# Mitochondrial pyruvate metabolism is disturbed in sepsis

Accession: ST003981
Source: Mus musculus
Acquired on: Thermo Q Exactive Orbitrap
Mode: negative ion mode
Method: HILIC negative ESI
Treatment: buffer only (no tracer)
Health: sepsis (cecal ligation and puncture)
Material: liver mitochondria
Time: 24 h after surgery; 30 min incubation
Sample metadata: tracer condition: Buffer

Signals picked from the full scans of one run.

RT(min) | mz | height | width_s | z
31.42 | 402.311 | 6.3e5 | 13 | -
31.43 | 279.239 | 6.5e6 | 13 | 1
31.43 | 303.224 | 1.6e6 | 6 | -
31.43 | 282.239 | 7.3e5 | 13 | -
31.43 | 469.436 | 6.9e5 | 12 | -
31.43 | 375.219 | 4.9e5 | 14 | -
31.43 | 538.356 | 4.7e5 | 13 | -
31.44 | 315.207 | 4.3e6 | 11 | 1
31.44 | 625.522 | 1.8e6 | 14 | 1
31.44 | 869.530 | 1.2e6 | 15 | -
31.44 | 132.942 | 1.0e6 | 99 | -
31.44 | 798.562 | 6.6e5 | 11 | -
31.44 | 408.310 | 5.2e5 | 14 | -
31.45 | 279.224 | 8.6e6 | 7 | 1
31.45 | 462.332 | 7.3e5 | 13 | -
31.45 | 393.292 | 4.2e5 | 11 | -
31.46 | 279.225 | 6.4e6 | 5 | 1
31.46 | 369.274 | 8.4e5 | 14 | -
31.47 | 405.266 | 1.4e6 | 10 | 1
31.47 | 653.514 | 6.0e5 | 52 | -
31.48 | 113.024 | 1.6e6 | 6 | -
31.48 | 725.592 | 1.3e6 | 13 | 1
31.48 | 279.280 | 8.3e5 | 6 | -
31.48 | 802.593 | 6.7e5 | 12 | -
31.48 | 147.030 | 4.5e5 | 9 | -
31.48 | 822.562 | 4.3e5 | 14 | 1
31.50 | 626.346 | 9.4e5 | 26 | 1
31.52 | 870.533 | 5.9e5 | 19 | -
31.53 | 337.284 | 1.7e6 | 25 | 1
31.53 | 602.346 | 7.9e5 | 24 | -
31.54 | 658.577 | 1.9e6 | 9 | 1
31.55 | 267.232 | 7.5e6 | 14 | -
31.55 | 458.367 | 7.6e5 | 31 | -
31.55 | 430.364 | 4.4e5 | 15 | -
31.56 | 326.268 | 2.5e6 | 16 | 1
31.56 | 386.289 | 1.6e6 | 18 | 1
31.56 | 311.294 | 1.6e6 | 29 | -
31.56 | 113.024 | 1.4e6 | 3 | -
31.59 | 469.364 | 2.0e6 | 15 | 1
31.59 | 583.381 | 7.7e5 | 29 | -
31.59 | 213.074 | 6.1e5 | 9 | -
31.59 | 609.488 | 5.4e5 | 4 | 1
31.60 | 578.346 | 3.3e6 | 22 | 1
31.60 | 414.313 | 1.3e6 | 19 | -
31.60 | 416.310 | 4.7e5 | 18 | -
31.61 | 268.235 | 1.4e6 | 15 | -
31.61 | 461.289 | 4.4e5 | 13 | -
31.62 | 424.341 | 1.4e6 | 14 | 1
31.63 | 331.254 | 8.8e5 | 14 | -
31.63 | 354.310 | 4.6e5 | 17 | -
31.64 | 582.377 | 2.3e6 | 61 | -
31.64 | 440.364 | 1.2e6 | 13 | -
31.65 | 256.235 | 7.6e6 | 3 | -
31.65 | 457.363 | 2.7e6 | 51 | -
31.65 | 578.490 | 4.3e5 | 20 | -
31.67 | 378.336 | 5.1e6 | 14 | 1
31.68 | 257.239 | 1.5e6 | 2 | -
31.68 | 114.092 | 1.0e6 | 15 | -
31.68 | 459.379 | 8.9e5 | 22 | 1
31.68 | 414.332 | 7.3e5 | 11 | -
31.68 | 283.238 | 6.7e5 | 14 | -
31.68 | 346.284 | 5.3e5 | 166 | -
31.68 | 147.030 | 4.3e5 | 8 | -
31.69 | 455.384 | 6.4e6 | 13 | 1
31.70 | 413.289 | 3.1e6 | 13 | 1
31.70 | 267.243 | 1.1e6 | 16 | -
31.70 | 481.400 | 9.1e5 | 15 | 1
31.70 | 238.217 | 6.2e5 | 7 | -
31.71 | 695.311 | 2.6e6 | 10 | 1
31.71 | 314.268 | 4.5e5 | 17 | -
31.73 | 256.226 | 5.3e5 | 13 | -
31.73 | 394.350 | 4.9e5 | 25 | -
31.74 | 212.069 | 5.0e5 | 20 | -
31.75 | 583.352 | 7.4e5 | 76 | -
31.75 | 365.223 | 6.0e5 | 15 | -
31.75 | 447.343 | 4.4e5 | 15 | -
31.76 | 256.227 | 1.4e6 | 6 | -
31.76 | 255.124 | 8.3e5 | 11 | -
31.76 | 354.263 | 5.2e5 | 15 | -
31.77 | 634.577 | 3.2e6 | 10 | 1
31.77 | 533.454 | 4.2e5 | 12 | -
31.78 | 355.294 | 3.8e6 | 14 | 1
31.78 | 301.237 | 2.7e6 | 14 | -
31.78 | 764.548 | 1.5e6 | 27 | -
31.78 | 651.604 | 1.3e6 | 9 | 1
31.78 | 585.488 | 1.3e6 | 7 | 1
31.78 | 337.234 | 1.3e6 | 14 | 1
31.78 | 365.234 | 1.1e6 | 14 | -
31.78 | 609.509 | 9.8e5 | 9 | 1
31.78 | 535.473 | 5.8e5 | 10 | -
31.78 | 774.563 | 5.6e5 | 11 | 1
31.78 | 213.074 | 5.1e5 | 11 | -
31.78 | 659.546 | 5.1e5 | 14 | -
31.78 | 483.416 | 4.8e5 | 18 | -
31.79 | 587.507 | 4.6e6 | 14 | 1
31.79 | 561.489 | 4.3e6 | 11 | 1
31.79 | 601.523 | 2.7e6 | 14 | 1
31.79 | 256.228 | 1.9e6 | 13 | -
31.79 | 288.229 | 1.0e6 | 14 | 1
31.79 | 291.208 | 1.0e6 | 12 | -
31.79 | 341.223 | 9.1e5 | 10 | -
31.79 | 891.527 | 8.2e5 | 7 | 1
31.79 | 355.156 | 7.7e5 | 9 | -
31.79 | 255.788 | 6.8e5 | 3 | -
31.79 | 431.340 | 6.0e5 | 17 | -
31.79 | 351.218 | 6.0e5 | 13 | -
31.79 | 254.048 | 5.3e5 | 11 | -
31.79 | 256.424 | 5.0e5 | 12 | -
31.79 | 654.586 | 4.3e5 | 15 | -
31.80 | 315.252 | 3.7e6 | 14 | 1
31.80 | 256.242 | 1.4e6 | 14 | -
31.80 | 765.525 | 1.2e6 | 62 | -
31.80 | 381.258 | 8.3e5 | 18 | -
31.80 | 389.244 | 7.9e5 | 11 | -
31.80 | 611.536 | 7.7e5 | 11 | 1
31.80 | 1011.774 | 4.6e5 | 11 | -
31.81 | 339.324 | 7.1e5 | 40 | -
31.81 | 637.522 | 6.0e5 | 13 | -
31.81 | 736.490 | 4.6e5 | 18 | -
31.82 | 665.582 | 5.8e5 | 11 | -
31.82 | 239.059 | 5.3e5 | 15 | -
31.82 | 413.373 | 4.5e5 | 29 | -
31.83 | 764.522 | 2.4e6 | 71 | -
31.83 | 1036.787 | 1.3e6 | 15 | -
31.83 | 255.275 | 1.1e6 | 13 | -
31.83 | 1010.772 | 7.0e5 | 14 | -
31.83 | 554.417 | 4.2e5 | 14 | -
31.84 | 269.247 | 8.8e5 | 18 | -
31.84 | 445.319 | 5.8e5 | 10 | -
31.84 | 305.238 | 5.0e5 | 9 | -
31.84 | 157.106 | 4.4e5 | 41 | -
31.85 | 255.239 | 8.2e6 | 14 | 1
31.85 | 414.357 | 1.5e6 | 15 | 1
31.85 | 653.583 | 9.7e5 | 13 | -
31.85 | 302.240 | 5.9e5 | 14 | -
31.85 | 778.594 | 5.0e5 | 14 | -
31.85 | 589.514 | 4.8e5 | 13 | -
31.85 | 212.079 | 4.7e5 | 6 | -
31.85 | 196.170 | 4.4e5 | 33 | -
31.86 | 255.226 | 1.0e7 | 5 | -
31.86 | 701.593 | 1.9e6 | 14 | 1
31.86 | 845.530 | 1.2e6 | 30 | 1
31.86 | 258.242 | 8.5e5 | 14 | -
31.86 | 99.009 | 8.2e5 | 233 | -
31.87 | 481.330 | 1.2e6 | 38 | 1
31.87 | 715.510 | 9.1e5 | 140 | -
31.87 | 213.074 | 6.2e5 | 10 | -
31.88 | 255.788 | 5.8e5 | 6 | -
31.89 | 1037.790 | 9.6e5 | 14 | 1
31.89 | 765.551 | 8.5e5 | 25 | -
31.89 | 258.239 | 7.1e5 | 14 | -
31.89 | 254.679 | 5.1e5 | 7 | -
31.89 | 456.424 | 4.9e5 | 15 | -
31.89 | 504.393 | 4.2e5 | 26 | -
31.90 | 821.531 | 2.8e6 | 30 | -
31.90 | 788.521 | 2.1e6 | 90 | 1
31.90 | 739.509 | 1.6e6 | 93 | -
31.91 | 255.240 | 7.2e6 | 5 | 1
31.91 | 255.242 | 3.1e6 | 9 | 1
31.91 | 601.410 | 5.5e5 | 13 | -
31.92 | 293.247 | 9.5e5 | 13 | -
31.93 | 425.337 | 1.5e6 | 16 | -
31.93 | 790.558 | 6.2e5 | 169 | -
31.93 | 738.506 | 3.2e6 | 110 | -
31.93 | 345.281 | 2.5e6 | 253 | -
31.93 | 113.024 | 1.6e6 | 23 | -
31.93 | 822.534 | 1.5e6 | 32 | -
31.93 | 486.390 | 8.0e5 | 14 | -
31.93 | 440.348 | 6.6e5 | 12 | -
31.94 | 714.506 | 2.1e6 | 253 | -
31.94 | 455.420 | 1.4e6 | 11 | -
31.94 | 147.030 | 5.1e5 | 27 | -
31.94 | 603.485 | 5.0e5 | 27 | -
31.95 | 471.379 | 4.9e5 | 40 | -
31.97 | 439.316 | 1.6e6 | 15 | 1
31.97 | 463.327 | 1.3e6 | 228 | -
31.97 | 337.309 | 1.0e6 | 27 | 1
31.97 | 568.506 | 6.9e5 | 13 | 1
31.98 | 396.310 | 4.4e5 | 21 | -
31.99 | 328.284 | 5.1e5 | 15 | -
31.99 | 417.324 | 4.5e5 | 14 | -
32.00 | 441.369 | 1.1e6 | 21 | 1
32.00 | 473.359 | 7.6e5 | 16 | -
32.02 | 257.239 | 5.5e6 | 7 | -
32.02 | 481.400 | 1.1e6 | 18 | 1
32.02 | 381.347 | 1.1e6 | 16 | 1
32.03 | 113.024 | 1.5e6 | 9 | -
32.03 | 326.268 | 1.4e6 | 14 | -
32.05 | 284.257 | 5.8e5 | 6 | -
32.07 | 537.488 | 4.8e6 | 6 | 1
32.08 | 747.516 | 3.9e6 | 39 | -
32.08 | 613.523 | 2.0e6 | 13 | -
32.08 | 317.223 | 1.7e6 | 13 | 1
32.08 | 602.482 | 1.4e6 | 29 | -
32.08 | 627.538 | 1.1e6 | 11 | -
32.08 | 749.522 | 4.9e5 | 38 | -
32.08 | 679.598 | 4.4e5 | 6 | -
32.09 | 363.249 | 6.0e5 | 13 | -
32.09 | 391.250 | 5.6e5 | 14 | -
32.09 | 574.415 | 4.6e5 | 13 | -
32.10 | 563.504 | 1.2e7 | 10 | 1
32.10 | 355.262 | 1.5e6 | 12 | 1
32.10 | 70.314 | 1.0e6 | 13 | -
32.10 | 727.608 | 9.4e5 | 13 | 1
32.10 | 499.330 | 8.8e5 | 19 | 1
32.10 | 440.373 | 6.9e5 | 14 | -
32.10 | 427.353 | 6.1e5 | 27 | -
32.11 | 614.526 | 8.5e5 | 13 | -
32.11 | 628.542 | 5.3e5 | 13 | -
32.12 | 337.320 | 3.8e6 | 14 | -
32.13 | 327.252 | 1.5e6 | 14 | -
32.13 | 281.235 | 1.4e6 | 14 | -
32.13 | 341.267 | 7.1e5 | 13 | -
32.13 | 128.108 | 4.3e5 | 65 | -
32.13 | 281.257 | 2.5e6 | 9 | -
32.13 | 281.259 | 1.9e6 | 2 | -
32.13 | 775.453 | 9.6e5 | 12 | 1
32.13 | 282.242 | 9.1e5 | 11 | -
32.13 | 281.230 | 5.5e5 | 14 | -
32.13 | 281.264 | 4.2e5 | 6 | -
32.14 | 452.277 | 6.1e6 | 23 | 1
32.14 | 283.263 | 3.0e6 | 20 | 1
32.14 | 338.324 | 9.7e5 | 14 | -
32.15 | 116.928 | 7.0e6 | 75 | -
32.15 | 576.430 | 6.2e5 | 13 | 1
32.15 | 539.370 | 5.0e5 | 19 | -
32.15 | 532.385 | 4.8e5 | 16 | -
32.15 | 366.344 | 4.4e5 | 32 | -
32.17 | 113.024 | 1.3e6 | 5 | -
32.19 | 728.458 | 6.0e5 | 10 | -
32.19 | 524.378 | 5.1e5 | 19 | -
32.21 | 748.520 | 1.7e6 | 37 | -
32.21 | 397.342 | 6.4e5 | 17 | -
32.21 | 673.393 | 6.0e5 | 46 | -
32.22 | 727.454 | 1.3e6 | 10 | -
32.22 | 282.259 | 4.8e5 | 5 | -
32.23 | 523.375 | 1.7e6 | 20 | -
32.23 | 365.341 | 1.2e6 | 38 | -
32.23 | 531.474 | 4.6e5 | 19 | -
32.23 | 212.080 | 4.4e5 | 18 | -
32.24 | 508.349 | 4.9e5 | 106 | -
32.25 | 331.262 | 9.5e6 | 13 | 1
32.26 | 798.535 | 8.3e5 | 28 | -
32.26 | 881.514 | 7.0e5 | 23 | -
32.27 | 113.024 | 1.3e6 | 2 | -
32.27 | 453.369 | 1.0e6 | 19 | 1
32.30 | 465.304 | 3.6e6 | 13 | 1
32.30 | 568.506 | 7.2e5 | 14 | 1
32.31 | 393.347 | 2.0e6 | 18 | -
32.32 | 797.531 | 1.6e6 | 30 | -
32.34 | 605.406 | 4.8e5 | 11 | 1
32.36 | 886.549 | 9.6e6 | 43 | -
32.36 | 417.332 | 7.3e5 | 17 | -
32.36 | 297.278 | 4.6e5 | 21 | -
32.41 | 269.247 | 1.1e7 | 5 | 1
32.41 | 469.437 | 7.3e5 | 14 | 1
32.43 | 857.515 | 8.3e6 | 27 | -
32.43 | 433.355 | 4.8e5 | 18 | -
32.45 | 690.282 | 4.2e5 | 40 | -
32.46 | 299.269 | 7.5e5 | 18 | 1
32.46 | 536.443 | 5.4e5 | 14 | -
32.47 | 457.400 | 9.2e6 | 18 | 1
32.47 | 887.552 | 3.0e6 | 43 | -
32.47 | 443.384 | 8.7e5 | 43 | 1
32.48 | 325.320 | 6.0e5 | 15 | -
32.49 | 858.518 | 4.1e6 | 26 | -
32.51 | 478.293 | 1.1e6 | 30 | 1
32.52 | 455.421 | 1.4e6 | 16 | 1
32.52 | 862.552 | 5.8e5 | 47 | -
32.53 | 859.521 | 1.4e6 | 25 | -
32.53 | 534.463 | 8.6e5 | 14 | 1
32.53 | 888.554 | 5.9e5 | 41 | -
32.53 | 739.454 | 4.3e5 | 14 | -
32.54 | 415.305 | 1.0e6 | 14 | -
32.54 | 329.198 | 6.5e5 | 16 | 1
32.55 | 588.430 | 1.5e6 | 23 | 1
32.56 | 113.024 | 1.3e6 | 4 | -
32.57 | 353.315 | 4.1e6 | 14 | 1
32.57 | 339.299 | 8.3e5 | 56 | 1
32.57 | 98.061 | 5.4e5 | 24 | -
32.59 | 469.400 | 1.3e6 | 16 | 1
32.60 | 590.446 | 2.8e6 | 20 | 1
32.60 | 506.378 | 1.5e6 | 162 | -
32.60 | 98.397 | 5.5e5 | 35 | -
32.61 | 487.374 | 1.1e6 | 21 | 1
32.62 | 323.305 | 7.3e5 | 24 | -
32.63 | 833.515 | 2.9e6 | 28 | -
32.64 | 609.321 | 8.6e5 | 22 | -
32.64 | 383.326 | 4.6e5 | 25 | -
32.65 | 75.009 | 1.3e6 | 6 | -
32.66 | 113.024 | 1.2e6 | 6 | -
32.66 | 401.337 | 8.4e5 | 47 | -
32.66 | 341.315 | 6.3e5 | 19 | -
32.68 | 394.331 | 6.0e5 | 15 | 1
32.68 | 789.469 | 5.5e5 | 14 | 1
32.68 | 454.353 | 4.6e5 | 28 | -
32.69 | 861.546 | 1.0e6 | 38 | -
32.70 | 432.383 | 7.9e5 | 16 | 1
32.70 | 212.080 | 4.3e5 | 32 | -
32.71 | 331.265 | 1.4e6 | 76 | -
32.73 | 729.470 | 5.6e5 | 13 | 1
32.73 | 554.389 | 5.3e5 | 23 | -
32.74 | 806.495 | 1.5e6 | 37 | -
32.74 | 741.469 | 8.1e5 | 13 | 1
32.75 | 513.346 | 1.4e6 | 24 | 1
32.75 | 296.266 | 4.4e5 | 17 | -
32.76 | 357.278 | 1.8e6 | 15 | 1
32.76 | 540.365 | 5.6e5 | 21 | -
32.77 | 456.388 | 2.1e6 | 17 | 1
32.77 | 553.385 | 1.5e6 | 22 | -
32.77 | 807.498 | 7.6e5 | 33 | -
32.78 | 537.390 | 3.9e6 | 23 | -
32.79 | 255.232 | 7.3e6 | 98 | -
32.79 | 335.268 | 9.7e5 | 25 | 1
32.80 | 455.384 | 7.1e6 | 18 | -
32.81 | 395.363 | 4.9e6 | 15 | 1
32.81 | 295.263 | 2.1e6 | 17 | -
32.81 | 538.394 | 1.2e6 | 24 | -
32.81 | 431.340 | 1.3e6 | 12 | 1
32.82 | 560.435 | 3.1e6 | 16 | -
32.83 | 439.361 | 8.0e5 | 20 | -
32.86 | 378.336 | 8.1e5 | 18 | -
32.87 | 602.446 | 4.5e6 | 16 | 1
32.87 | 438.358 | 2.9e6 | 18 | -
32.89 | 457.363 | 7.1e5 | 29 | 1
32.90 | 113.024 | 1.2e6 | 3 | -
32.91 | 469.364 | 7.3e5 | 21 | -
32.91 | 568.506 | 5.2e5 | 14 | 1
32.92 | 604.461 | 9.7e6 | 16 | 1
32.92 | 561.439 | 1.1e6 | 15 | -
32.93 | 279.243 | 1.0e6 | 31 | 1
32.94 | 839.484 | 1.6e6 | 15 | 1
32.95 | 391.286 | 1.0e7 | 52 | -
32.98 | 424.389 | 8.8e5 | 20 | -
32.99 | 113.024 | 1.3e6 | 5 | -
33.02 | 469.437 | 1.3e6 | 17 | 1
33.03 | 815.484 | 3.5e6 | 18 | 1
33.04 | 839.560 | 5.6e5 | 161 | -
33.05 | 333.278 | 5.0e5 | 18 | -
33.06 | 284.266 | 1.0e7 | 3 | -
33.08 | 782.495 | 1.7e6 | 34 | 1
33.10 | 884.533 | 3.3e6 | 29 | -
33.12 | 554.346 | 6.5e6 | 61 | -
33.12 | 768.488 | 1.6e6 | 18 | -
33.12 | 283.272 | 7.2e5 | 2 | -
33.12 | 697.438 | 6.5e5 | 136 | 1
33.13 | 883.530 | 6.2e6 | 29 | -
33.13 | 834.525 | 2.5e6 | 51 | -
33.13 | 793.490 | 5.8e5 | 17 | -
33.15 | 492.405 | 7.1e5 | 17 | -
33.17 | 791.484 | 4.4e6 | 18 | 1
33.17 | 112.001 | 7.3e5 | 135 | -
33.17 | 824.550 | 6.4e5 | 22 | -
33.17 | 442.389 | 6.0e5 | 17 | 1
33.18 | 767.485 | 3.6e6 | 18 | -
33.18 | 329.268 | 1.6e6 | 17 | 1
33.18 | 319.239 | 8.4e5 | 14 | -
33.18 | 629.554 | 4.5e5 | 18 | 1
33.19 | 567.536 | 4.9e6 | 14 | 1
33.19 | 745.501 | 2.8e6 | 24 | 1
33.19 | 555.350 | 1.9e6 | 56 | -
33.19 | 811.530 | 1.9e6 | 35 | 1
33.19 | 615.538 | 7.5e5 | 17 | 1
33.19 | 70.818 | 6.7e5 | 17 | -
33.19 | 284.258 | 6.4e5 | 12 | -
33.19 | 215.073 | 5.5e5 | 144 | -
33.20 | 773.531 | 5.6e6 | 29 | 1
33.20 | 134.895 | 3.0e6 | 46 | -
33.20 | 823.546 | 1.3e6 | 22 | -
33.20 | 136.892 | 9.9e5 | 33 | -
33.20 | 826.557 | 6.1e5 | 113 | -
33.21 | 835.529 | 1.3e6 | 42 | -
33.21 | 113.024 | 1.3e6 | 6 | -
33.21 | 617.464 | 8.6e5 | 16 | -
33.22 | 343.283 | 8.8e5 | 17 | -
33.23 | 213.074 | 6.8e5 | 164 | -
33.24 | 283.271 | 2.0e6 | 17 | -
33.25 | 616.461 | 2.1e6 | 18 | -
33.25 | 859.531 | 1.8e6 | 31 | 1
33.25 | 113.024 | 1.2e6 | 2 | -
33.25 | 778.594 | 4.9e5 | 17 | 1
33.26 | 618.477 | 6.8e6 | 17 | 1
33.26 | 810.526 | 3.8e6 | 36 | -
33.26 | 283.272 | 2.0e6 | 3 | -
33.26 | 316.260 | 5.8e5 | 15 | -
33.26 | 850.557 | 4.6e5 | 112 | -
33.26 | 212.080 | 4.4e5 | 4 | -
33.26 | 283.255 | 2.7e6 | 16 | -
33.27 | 729.624 | 4.5e5 | 15 | 1
33.28 | 743.485 | 3.2e6 | 15 | 1
33.28 | 620.483 | 5.3e5 | 16 | -
33.31 | 526.458 | 1.0e6 | 40 | -
33.34 | 113.024 | 1.2e6 | 4 | -
33.35 | 866.578 | 1.3e6 | 114 | -
33.35 | 808.511 | 5.3e5 | 33 | 1
33.36 | 737.521 | 1.1e6 | 14 | -
33.37 | 866.502 | 8.7e6 | 15 | 1
33.38 | 214.081 | 4.5e5 | 195 | -
33.39 | 736.517 | 2.3e6 | 15 | -
33.39 | 429.368 | 1.7e6 | 29 | 1
